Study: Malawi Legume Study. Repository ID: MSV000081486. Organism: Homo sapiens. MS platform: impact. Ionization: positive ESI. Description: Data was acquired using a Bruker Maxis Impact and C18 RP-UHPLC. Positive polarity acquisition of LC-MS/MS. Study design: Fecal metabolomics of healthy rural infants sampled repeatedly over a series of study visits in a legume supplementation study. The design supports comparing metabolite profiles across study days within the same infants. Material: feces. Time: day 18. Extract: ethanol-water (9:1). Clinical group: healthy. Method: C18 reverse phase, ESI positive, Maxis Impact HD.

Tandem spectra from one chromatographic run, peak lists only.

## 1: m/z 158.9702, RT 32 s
78.998/9, 97.011/8, 100.081/100,
106.998/31, 114.976/13, 125.005/31,
125.032/11, 128.950/10, 135.950/24,
137.064/18, 142.088/23, 146.964/25,
152.995/9, 153.957/27

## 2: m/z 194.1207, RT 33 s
101.050/8, 101.064/8, 110.063/7,
119.004/9, 120.087/7, 122.004/10,
131.015/10, 135.049/39, 135.177/10,
136.092/9, 137.068/19, 170.974/10,
175.117/8, 194.119/100

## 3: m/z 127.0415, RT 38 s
80.951/8, 84.966/50, 85.969/7,
109.031/12, 113.978/6, 120.990/12,
127.043/100

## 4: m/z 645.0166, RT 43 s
281.019/33, 318.990/34, 401.392/53,
404.028/33, 488.347/38, 489.534/44,
493.704/36, 539.011/47, 546.879/66,
573.866/32, 585.846/32, 586.650/47,
602.014/51, 622.024/100

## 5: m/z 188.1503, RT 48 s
86.101/37, 87.106/12, 128.112/96,
128.955/10, 140.049/13, 145.137/100,
146.140/17, 146.963/11, 159.001/11,
163.942/15, 163.970/12, 166.912/10,
178.106/10, 181.951/21

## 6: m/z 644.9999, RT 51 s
242.044/54, 281.004/54, 342.952/90,
348.964/73, 370.417/51, 375.362/51,
444.243/56, 444.457/100, 504.010/49,
572.901/51, 578.724/78, 587.463/51,
622.037/49, 642.010/51

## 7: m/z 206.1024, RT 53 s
84.961/5, 115.060/5, 118.068/6,
132.086/12, 141.000/4, 143.076/17,
144.084/20, 145.088/6, 146.065/63,
147.067/11, 183.986/5, 188.073/100,
189.057/6, 189.076/20

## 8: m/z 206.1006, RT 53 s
117.063/4, 118.070/11, 142.066/4,
143.074/6, 144.002/4, 144.085/10,
146.063/44, 147.067/6, 159.094/9,
170.063/7, 181.014/3, 187.175/3,
188.072/100, 189.078/17

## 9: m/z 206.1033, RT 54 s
115.059/3, 117.065/3, 118.068/15,
130.071/6, 130.129/2, 132.082/7,
144.086/11, 146.065/36, 147.058/3,
159.095/11, 160.098/3, 170.062/7,
188.072/100, 189.077/12

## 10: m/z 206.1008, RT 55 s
105.037/2, 117.063/2, 118.068/5,
130.068/3, 132.085/13, 142.067/5,
143.077/8, 144.084/6, 146.064/39,
147.067/7, 159.094/11, 170.065/4,
188.073/100, 189.075/13

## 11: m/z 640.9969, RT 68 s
124.022/84, 162.061/58, 226.977/70,
287.898/77, 332.217/79, 355.839/58,
395.428/67, 425.993/60, 442.946/63,
442.978/63, 504.016/88, 536.929/67,
557.985/67, 640.992/100

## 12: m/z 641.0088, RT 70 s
163.011/73, 297.064/51, 309.989/67,
319.980/51, 332.087/75, 451.424/67,
521.864/82, 526.875/55, 531.988/57,
551.304/100, 556.822/55, 578.308/57,
602.018/69, 636.648/61

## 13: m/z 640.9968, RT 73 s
435.929/62, 464.119/62, 471.111/57,
481.480/55, 507.057/51, 528.254/83,
546.210/74, 574.866/53, 580.749/55,
585.712/64, 587.105/55, 590.091/60,
618.413/60, 641.003/100

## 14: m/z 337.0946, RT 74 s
85.101/47, 88.042/51, 137.049/64,
148.114/57, 211.148/47, 229.040/36,
240.027/60, 256.081/60, 277.261/57,
317.166/47, 327.044/55, 330.109/68,
331.214/100, 333.895/45

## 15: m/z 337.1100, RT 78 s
152.051/63, 200.940/71, 206.115/60,
210.050/100, 217.090/51, 227.040/71,
231.124/51, 249.121/71, 252.118/66,
301.966/74, 312.197/60, 313.209/83,
315.087/74, 335.195/60

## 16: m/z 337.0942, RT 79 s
130.130/39, 137.984/41, 206.121/39,
216.954/56, 226.121/37, 250.947/46,
252.937/37, 259.176/46, 287.128/39,
294.878/48, 295.005/44, 300.906/50,
312.911/56, 331.232/100

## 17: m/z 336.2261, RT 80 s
113.967/14, 116.056/15, 124.992/14,
196.048/17, 206.120/100, 207.070/14,
212.984/23, 213.099/17, 266.007/21,
281.941/15, 289.004/21, 293.003/14,
293.178/17, 318.143/15

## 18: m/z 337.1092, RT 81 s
191.013/8, 206.118/21, 217.005/12,
219.055/7, 225.990/10, 229.019/8,
233.009/8, 249.034/14, 252.987/8,
312.983/8, 313.069/8, 316.881/8,
318.218/8, 337.104/100

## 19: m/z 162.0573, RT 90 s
116.049/8, 117.064/6, 134.062/9,
144.048/27, 151.043/7, 162.056/100

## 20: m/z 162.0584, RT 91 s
97.993/8, 101.988/6, 104.019/10,
116.064/9, 116.973/11, 124.997/9,
134.057/7, 139.986/6, 141.023/11,
144.047/22, 162.056/100

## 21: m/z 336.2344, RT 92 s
84.013/3, 167.081/3, 171.154/8,
177.007/5, 187.024/3, 192.194/3,
206.119/60, 207.127/15, 246.033/6,
267.191/4, 319.197/9, 331.920/4,
334.211/5, 336.230/100

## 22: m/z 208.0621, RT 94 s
116.056/3, 144.050/6, 148.042/4,
162.058/100, 163.060/12, 190.054/17,
208.062/9

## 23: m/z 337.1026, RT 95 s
130.070/21, 164.995/6, 168.911/6,
206.120/28, 207.122/16, 211.148/8,
212.920/10, 220.034/8, 262.238/6,
271.803/10, 294.975/9, 318.924/7,
322.105/7, 337.105/100

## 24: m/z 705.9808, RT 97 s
184.982/10, 237.922/10, 434.854/10,
467.500/10, 513.803/22, 517.996/11,
537.377/11, 561.349/13, 582.250/10,
643.868/12, 644.016/100, 645.017/11,
657.983/10, 705.980/22

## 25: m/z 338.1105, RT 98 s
85.090/40, 101.085/33, 106.056/31,
130.092/40, 208.012/32, 247.119/66,
267.140/39, 274.899/29, 279.991/32,
282.167/52, 313.207/56, 315.042/34,
331.217/100, 336.223/31

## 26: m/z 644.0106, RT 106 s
303.108/4, 315.877/5, 330.016/5,
331.005/5, 458.962/7, 461.001/4,
466.106/4, 524.644/5, 561.500/5,
584.394/5, 602.016/5, 621.071/6,
641.002/7, 644.009/100

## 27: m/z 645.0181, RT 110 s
139.150/61, 215.138/32, 244.852/38,
328.990/46, 331.147/33, 337.103/34,
399.009/46, 444.849/32, 494.148/36,
527.806/29, 528.294/28, 533.227/46,
562.803/33, 645.011/100

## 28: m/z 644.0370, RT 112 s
212.873/51, 274.084/35, 352.266/34,
403.883/39, 408.899/34, 419.974/49,
438.410/36, 481.755/35, 524.658/34,
602.026/51, 602.159/31, 609.276/34,
641.000/100, 642.026/32

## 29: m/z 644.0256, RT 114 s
116.078/71, 126.054/67, 173.131/67,
208.983/67, 247.037/74, 249.083/69,
332.943/79, 343.044/71, 357.440/100,
386.311/69, 386.841/76, 468.464/71,
502.418/76, 535.366/69

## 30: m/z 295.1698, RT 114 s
81.075/16, 102.062/19, 117.081/19,
124.081/17, 136.079/100, 151.092/23,
179.059/29, 181.113/23, 199.088/23,
211.077/17, 246.986/18, 269.053/20,
274.922/21, 287.737/17

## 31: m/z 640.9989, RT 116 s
157.082/27, 173.132/32, 177.042/24,
323.908/31, 339.226/33, 350.956/25,
436.331/27, 459.933/35, 496.779/30,
559.091/23, 566.828/24, 594.124/23,
602.036/35, 641.008/100

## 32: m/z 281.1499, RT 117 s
101.063/6, 132.090/6, 153.076/6,
154.088/17, 155.977/7, 166.083/7,
181.106/7, 193.159/7, 228.087/8,
237.225/7, 260.041/9, 269.942/7,
270.003/10, 281.152/100

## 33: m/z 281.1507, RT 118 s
93.056/5, 97.033/4, 118.088/8,
141.107/6, 154.089/20, 166.074/7,
213.061/5, 220.995/5, 227.141/6,
243.090/6, 249.914/5, 258.921/5,
273.053/5, 281.152/100

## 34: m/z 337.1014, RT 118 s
86.099/47, 109.080/56, 132.001/49,
144.119/71, 180.098/91, 206.005/60,
219.018/51, 243.104/62, 271.088/49,
278.897/60, 285.925/100, 297.928/47,
319.196/76, 323.952/53

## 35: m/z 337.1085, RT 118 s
149.049/4, 149.134/4, 158.038/5,
206.120/7, 207.108/4, 217.044/4,
279.042/5, 294.890/5, 295.110/4,
299.085/4, 303.770/4, 331.227/4,
331.846/4, 337.105/100

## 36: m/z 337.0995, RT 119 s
158.999/35, 234.128/37, 250.940/31,
265.957/39, 270.127/42, 279.100/38,
280.952/38, 291.043/32, 311.178/42,
314.107/35, 316.903/39, 319.205/42,
331.217/100, 335.218/32

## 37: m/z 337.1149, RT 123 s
84.086/68, 86.095/86, 144.835/100,
193.021/95, 194.964/73, 200.064/84,
209.118/78, 210.004/73, 276.093/68,
294.233/73, 301.191/68, 318.664/92,
335.222/100, 335.252/65

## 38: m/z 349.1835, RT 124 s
133.065/6, 157.101/11, 201.097/6,
206.118/12, 232.034/6, 237.164/6,
277.939/5, 293.155/5, 306.152/5,
309.958/6, 320.118/7, 335.702/7,
339.005/5, 349.187/100

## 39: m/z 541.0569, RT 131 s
156.015/60, 161.028/8, 229.007/9,
270.983/8, 271.030/100, 273.031/16,
282.041/9, 351.992/9, 363.012/7,
369.955/8, 458.687/8, 493.921/9,
503.545/8, 533.888/10

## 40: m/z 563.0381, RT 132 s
158.016/3, 215.144/3, 237.075/3,
269.137/3, 271.034/11, 293.014/100,
294.022/14, 295.011/7, 326.996/4,
345.011/5, 477.324/3, 493.564/3,
507.595/4, 520.986/3

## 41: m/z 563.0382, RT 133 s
224.991/4, 271.034/11, 293.015/100,
294.015/23, 295.010/12, 311.027/7,
326.987/4, 345.005/4, 374.944/4,
414.165/4, 425.036/4, 489.024/4,
518.521/4, 551.232/4

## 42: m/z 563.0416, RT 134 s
137.030/11, 249.118/11, 250.176/10,
260.076/9, 266.922/8, 271.035/12,
273.028/8, 293.015/100, 294.023/22,
295.009/13, 354.986/9, 426.075/8,
486.375/9, 487.022/9

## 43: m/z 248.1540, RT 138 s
84.086/11, 91.058/11, 112.116/37,
132.055/10, 142.986/12, 155.118/31,
163.035/11, 178.081/24, 182.075/13,
225.093/100, 226.063/12, 227.146/11,
229.204/58, 248.153/51

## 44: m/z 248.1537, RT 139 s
119.051/8, 129.142/10, 131.054/17,
155.120/39, 156.124/9, 207.081/10,
210.072/10, 212.187/10, 225.094/100,
226.092/24, 227.148/12, 229.204/36,
240.147/13, 248.156/75

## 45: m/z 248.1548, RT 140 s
84.086/6, 112.117/16, 119.052/5,
120.062/7, 141.071/5, 155.122/22,
163.045/7, 225.093/100, 226.094/8,
227.147/6, 229.203/37, 230.203/8,
240.142/13, 248.153/92

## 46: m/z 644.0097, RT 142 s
215.132/8, 301.039/10, 305.997/9,
446.388/8, 474.768/7, 489.430/10,
490.108/7, 537.862/8, 571.520/7,
593.125/7, 641.014/15, 641.505/8,
642.004/7, 644.011/100

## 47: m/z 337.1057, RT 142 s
120.083/44, 143.122/44, 165.081/50,
172.120/98, 183.140/48, 221.866/54,
239.260/69, 242.077/50, 250.872/58,
253.045/48, 268.944/100, 280.901/65,
294.999/83, 320.896/44

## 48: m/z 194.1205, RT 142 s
98.065/6, 100.996/8, 107.046/7,
108.086/9, 119.047/7, 121.858/11,
123.062/7, 129.130/8, 135.047/30,
136.059/10, 187.123/9, 189.004/5,
189.944/8, 194.122/100

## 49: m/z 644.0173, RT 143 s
89.115/7, 119.059/8, 181.064/9,
245.935/6, 490.449/6, 492.851/6,
507.449/6, 545.713/7, 558.208/7,
572.619/8, 606.268/8, 610.775/7,
642.058/11, 644.012/100

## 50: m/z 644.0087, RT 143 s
310.940/5, 329.108/5, 422.015/5,
430.856/5, 435.987/5, 475.817/5,
541.958/5, 548.612/5, 572.888/8,
597.996/5, 602.034/5, 641.012/13,
641.495/7, 644.011/100

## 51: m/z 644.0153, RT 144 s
139.032/10, 163.044/9, 239.123/8,
349.721/10, 354.029/10, 404.029/8,
444.037/8, 470.983/9, 516.939/8,
530.066/10, 538.045/8, 544.702/9,
641.007/13, 644.013/100

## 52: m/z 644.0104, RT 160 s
303.028/10, 358.152/11, 368.897/9,
383.021/11, 450.051/11, 458.420/12,
463.134/9, 510.256/9, 511.664/9,
591.638/10, 608.959/9, 640.993/9,
641.094/9, 644.018/100

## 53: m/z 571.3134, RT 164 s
86.106/8, 183.113/7, 206.098/7,
206.128/7, 277.195/7, 355.022/5,
402.487/6, 482.131/6, 484.962/6,
491.911/6, 511.019/6, 518.046/6,
569.317/100, 571.320/21

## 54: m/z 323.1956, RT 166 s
126.058/8, 147.049/7, 173.125/12,
196.135/7, 208.142/7, 212.017/7,
218.031/8, 226.085/8, 228.054/9,
245.025/8, 267.143/7, 293.974/9,
310.084/9, 323.199/100

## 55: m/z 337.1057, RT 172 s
191.103/6, 197.083/6, 206.044/5,
211.970/7, 230.040/5, 255.163/8,
259.020/6, 266.914/6, 279.994/5,
294.921/6, 327.119/6, 331.221/12,
335.151/7, 337.103/100

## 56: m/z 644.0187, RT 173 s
158.053/10, 227.184/9, 314.120/8,
387.319/8, 405.398/7, 523.195/8,
526.870/9, 533.691/8, 557.986/11,
595.317/7, 602.014/10, 606.008/8,
641.494/12, 644.011/100

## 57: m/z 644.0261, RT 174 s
291.996/45, 339.000/55, 413.108/62,
431.031/42, 460.891/51, 462.025/43,
464.182/41, 474.057/43, 517.423/41,
563.129/68, 564.206/65, 602.011/100,
616.654/46, 640.998/97

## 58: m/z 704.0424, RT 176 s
119.095/15, 136.078/10, 259.017/11,
334.926/14, 400.824/14, 515.952/14,
552.581/18, 563.189/12, 594.858/11,
644.011/100, 645.005/11, 652.412/15,
674.188/12, 700.342/11

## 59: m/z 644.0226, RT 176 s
169.136/38, 353.240/59, 418.118/44,
441.852/38, 469.710/41, 536.291/38,
574.732/38, 575.121/44, 605.287/38,
624.816/48, 641.019/100, 641.261/55,
641.520/42, 642.333/41

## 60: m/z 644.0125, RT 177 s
156.084/5, 173.097/5, 295.948/6,
350.863/5, 406.994/6, 420.949/6,
456.048/5, 540.266/7, 554.382/5,
574.752/7, 602.016/10, 640.991/11,
641.508/6, 644.013/100

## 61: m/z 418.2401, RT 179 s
175.129/10, 181.028/10, 193.097/22,
194.108/14, 202.082/10, 254.095/11,
266.082/11, 293.151/39, 293.250/11,
294.159/100, 295.166/58, 340.863/10,
416.216/23, 416.257/10

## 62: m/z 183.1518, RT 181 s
97.966/6, 98.972/6, 141.959/11,
142.973/7, 143.989/6, 155.984/8,
156.140/100, 157.145/11, 159.082/6,
159.971/13, 163.944/6, 177.981/6,
180.959/6, 183.152/81

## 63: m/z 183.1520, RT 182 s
82.075/5, 85.068/10, 119.964/5,
131.977/7, 142.965/5, 143.961/5,
155.975/6, 156.109/6, 156.141/100,
157.148/14, 159.971/22, 166.023/5,
170.052/7, 183.154/37

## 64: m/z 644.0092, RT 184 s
179.001/7, 229.159/9, 248.939/6,
318.139/7, 351.123/7, 409.998/6,
472.922/7, 566.126/7, 567.062/7,
604.987/8, 622.024/7, 641.012/17,
641.340/10, 644.011/100

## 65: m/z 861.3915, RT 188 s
83.028/9, 86.100/10, 136.081/9,
137.084/15, 516.400/9, 639.342/11,
696.370/9, 732.819/10, 770.569/9,
781.021/12, 828.505/9, 836.876/10,
851.321/9, 861.397/100

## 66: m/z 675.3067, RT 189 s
120.087/17, 136.081/10, 159.096/13,
298.689/8, 309.032/8, 351.104/8,
418.993/7, 498.172/8, 545.866/8,
605.690/8, 622.017/8, 668.271/8,
669.915/15, 675.301/100

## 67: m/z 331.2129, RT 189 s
98.067/7, 123.087/8, 131.091/7,
149.061/23, 209.051/8, 216.867/7,
221.089/10, 224.902/8, 253.144/8,
267.050/7, 280.168/6, 329.048/7,
329.190/15, 331.212/100

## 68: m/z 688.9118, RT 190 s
86.102/58, 120.086/100, 130.072/61,
142.070/47, 159.067/27, 159.092/29,
174.096/30, 221.077/39, 316.960/27,
469.891/29, 603.541/43, 622.040/28,
672.945/28, 688.920/64

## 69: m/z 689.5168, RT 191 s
86.101/20, 120.085/45, 130.071/43,
136.078/25, 159.094/28, 169.073/14,
196.063/15, 238.118/18, 485.283/15,
493.575/16, 533.222/17, 680.312/16,
684.132/19, 689.518/100

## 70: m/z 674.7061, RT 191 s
120.088/100, 170.064/51, 183.145/49,
214.127/54, 230.137/60, 247.932/54,
294.981/51, 497.164/52, 528.234/51,
622.036/73, 663.300/71, 671.720/86,
672.332/63, 674.700/51

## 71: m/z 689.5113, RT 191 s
84.049/15, 103.058/25, 120.085/100,
130.070/71, 136.080/50, 159.096/70,
166.127/21, 197.104/18, 325.161/17,
433.250/21, 613.379/25, 685.696/23,
686.107/25, 689.514/82

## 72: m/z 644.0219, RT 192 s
136.081/12, 162.058/11, 435.308/8,
469.458/11, 520.243/8, 545.676/8,
550.666/11, 571.473/10, 602.019/10,
605.146/8, 610.968/10, 622.007/8,
626.195/8, 644.013/100

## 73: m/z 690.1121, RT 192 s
120.084/100, 130.070/54, 132.084/34,
136.079/62, 141.072/34, 141.109/25,
142.066/28, 159.094/67, 252.170/27,
269.139/29, 680.104/36, 683.764/27,
683.918/41, 690.113/70

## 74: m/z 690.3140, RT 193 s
84.050/41, 86.104/24, 112.092/39,
120.085/100, 130.067/44, 131.074/28,
136.079/80, 141.104/35, 159.096/92,
251.111/21, 471.211/23, 630.301/21,
686.291/34, 690.307/30

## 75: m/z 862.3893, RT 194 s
86.102/19, 120.079/27, 136.084/26,
159.094/49, 225.172/21, 303.679/17,
622.045/29, 725.081/18, 787.218/18,
792.277/17, 850.304/18, 850.378/26,
860.887/100, 862.401/48

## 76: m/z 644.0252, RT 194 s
173.135/60, 284.107/64, 286.926/62,
373.304/64, 389.707/91, 413.211/56,
444.847/69, 491.409/64, 537.807/89,
563.767/64, 610.297/75, 619.978/56,
632.072/55, 641.004/100

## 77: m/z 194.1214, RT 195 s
112.964/7, 135.048/18, 137.099/6,
145.029/6, 145.061/8, 159.011/7,
164.988/9, 169.976/7, 172.106/8,
172.979/7, 182.090/10, 183.071/7,
192.037/9, 194.119/100

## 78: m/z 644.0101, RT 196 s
269.143/9, 408.070/11, 416.339/14,
426.043/11, 427.122/11, 439.206/9,
464.809/12, 481.435/10, 494.011/11,
557.620/12, 593.382/10, 621.055/10,
640.999/10, 644.015/100

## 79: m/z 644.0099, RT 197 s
223.174/10, 287.052/10, 315.156/9,
337.127/9, 430.180/11, 444.084/11,
482.255/9, 486.007/10, 493.971/9,
503.001/9, 570.797/11, 580.971/13,
592.750/10, 644.008/100

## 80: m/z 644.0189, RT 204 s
86.103/63, 204.103/55, 327.945/61,
353.009/55, 450.819/57, 451.460/55,
495.234/55, 509.525/55, 531.688/57,
601.145/57, 602.016/59, 622.024/100,
640.752/55, 641.014/63

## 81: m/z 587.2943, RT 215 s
164.074/6, 211.123/5, 269.123/3,
283.145/3, 343.167/100, 344.168/11,
466.237/5, 467.244/2, 585.318/3,
587.289/5

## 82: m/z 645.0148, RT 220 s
84.087/52, 85.068/45, 205.094/51,
212.111/43, 303.184/52, 438.186/46,
498.667/46, 508.665/51, 514.903/48,
541.072/48, 542.483/49, 574.305/52,
630.009/52, 645.020/100

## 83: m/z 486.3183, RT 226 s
137.050/7, 158.971/8, 219.998/8,
235.153/11, 278.847/8, 290.929/9,
426.442/8, 428.943/9, 436.099/8,
450.270/9, 468.197/8, 473.475/8,
480.250/8, 486.321/100

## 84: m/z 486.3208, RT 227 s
133.106/7, 142.089/7, 158.936/8,
211.043/7, 280.139/9, 295.064/8,
302.170/9, 304.111/8, 405.292/10,
440.675/8, 459.030/10, 475.719/13,
484.216/10, 486.323/100

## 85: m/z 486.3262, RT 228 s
81.075/8, 88.045/7, 130.068/8,
159.117/13, 252.187/7, 257.197/7,
261.016/7, 314.222/8, 331.215/7,
359.169/14, 431.306/7, 449.325/7,
480.839/9, 486.323/100

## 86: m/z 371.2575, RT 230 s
135.121/37, 155.093/20, 199.152/19,
223.157/18, 247.147/22, 290.952/18,
301.983/18, 335.240/32, 340.013/19,
349.007/25, 353.248/45, 354.260/29,
360.013/38, 371.263/100

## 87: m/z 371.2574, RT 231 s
145.110/20, 183.119/31, 211.146/18,
221.012/19, 237.164/16, 243.185/19,
245.152/20, 247.933/19, 317.211/18,
335.235/27, 349.010/17, 353.250/100,
358.008/40, 369.025/20

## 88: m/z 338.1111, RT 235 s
135.123/56, 201.163/51, 222.947/42,
227.965/53, 228.118/54, 288.147/51,
291.030/51, 301.120/51, 303.940/41,
305.103/41, 308.909/44, 322.177/44,
329.675/98, 338.109/100

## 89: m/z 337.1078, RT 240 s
85.034/10, 96.048/7, 112.994/10,
154.936/10, 181.071/8, 196.146/8,
200.982/10, 203.026/9, 265.116/7,
281.996/9, 287.916/12, 297.086/10,
305.939/12, 337.105/100

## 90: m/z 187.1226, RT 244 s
114.975/11, 116.059/7, 119.978/5,
144.991/11, 159.053/5, 163.005/11,
167.970/11, 181.015/24, 181.950/11,
183.122/5, 187.122/100

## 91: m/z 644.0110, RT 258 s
227.122/10, 234.947/10, 239.901/10,
265.205/17, 288.147/19, 315.014/12,
357.026/11, 404.835/13, 447.082/10,
497.897/10, 528.911/10, 541.674/13,
602.015/10, 644.012/100
